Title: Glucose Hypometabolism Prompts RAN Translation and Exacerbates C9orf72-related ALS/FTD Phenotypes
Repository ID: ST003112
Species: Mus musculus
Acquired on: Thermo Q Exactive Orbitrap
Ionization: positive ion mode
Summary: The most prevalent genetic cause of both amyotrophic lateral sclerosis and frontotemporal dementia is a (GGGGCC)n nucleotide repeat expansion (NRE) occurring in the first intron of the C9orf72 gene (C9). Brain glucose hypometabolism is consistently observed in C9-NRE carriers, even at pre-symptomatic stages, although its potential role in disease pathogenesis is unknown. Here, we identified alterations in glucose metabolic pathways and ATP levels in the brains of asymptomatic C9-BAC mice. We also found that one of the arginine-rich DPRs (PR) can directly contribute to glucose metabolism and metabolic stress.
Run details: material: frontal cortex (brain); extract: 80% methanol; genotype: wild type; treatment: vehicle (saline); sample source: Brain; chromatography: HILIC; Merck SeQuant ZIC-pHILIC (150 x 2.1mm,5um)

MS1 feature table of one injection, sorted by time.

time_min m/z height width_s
8.40 161.070 3.2e4 9
8.40 112.039 3.0e4 33
8.40 344.982 2.5e4 5
8.42 310.175 1.2e5 31
8.42 178.107 9.4e4 10
8.42 84.080 7.0e4 18
8.42 369.212 6.4e4 20
8.42 185.021 4.4e4 84
8.42 215.074 4.4e4 5
8.42 165.136 3.2e4 36
8.42 140.070 2.4e4 9
8.44 146.081 2.7e5 11
8.44 250.050 5.0e4 10
8.44 179.048 4.8e4 15
8.44 168.065 3.5e4 15
8.44 361.167 3.4e4 10
8.44 150.054 3.4e4 7
8.46 175.107 7.1e4 12
8.46 343.084 6.6e4 13
8.46 103.039 5.7e4 9
8.46 153.066 4.5e4 9
8.48 144.065 1.0e5 11
8.48 262.980 7.7e4 20
8.48 280.138 6.9e4 16
8.50 185.114 7.5e4 20
8.50 161.130 6.1e4 7
8.52 211.068 3.5e5 11
8.52 147.114 1.5e5 5
8.52 184.094 1.3e5 10
8.52 89.059 7.1e4 6
8.54 189.086 3.4e5 16
8.54 195.121 1.5e5 6
8.54 173.091 7.1e4 7
8.54 247.003 5.3e4 15
8.58 565.263 2.8e4 10
8.60 265.211 2.4e5 5
8.60 243.182 1.6e5 5
8.62 217.106 2.2e4 11
8.64 104.113 3.7e5 11
8.64 167.048 1.2e5 145
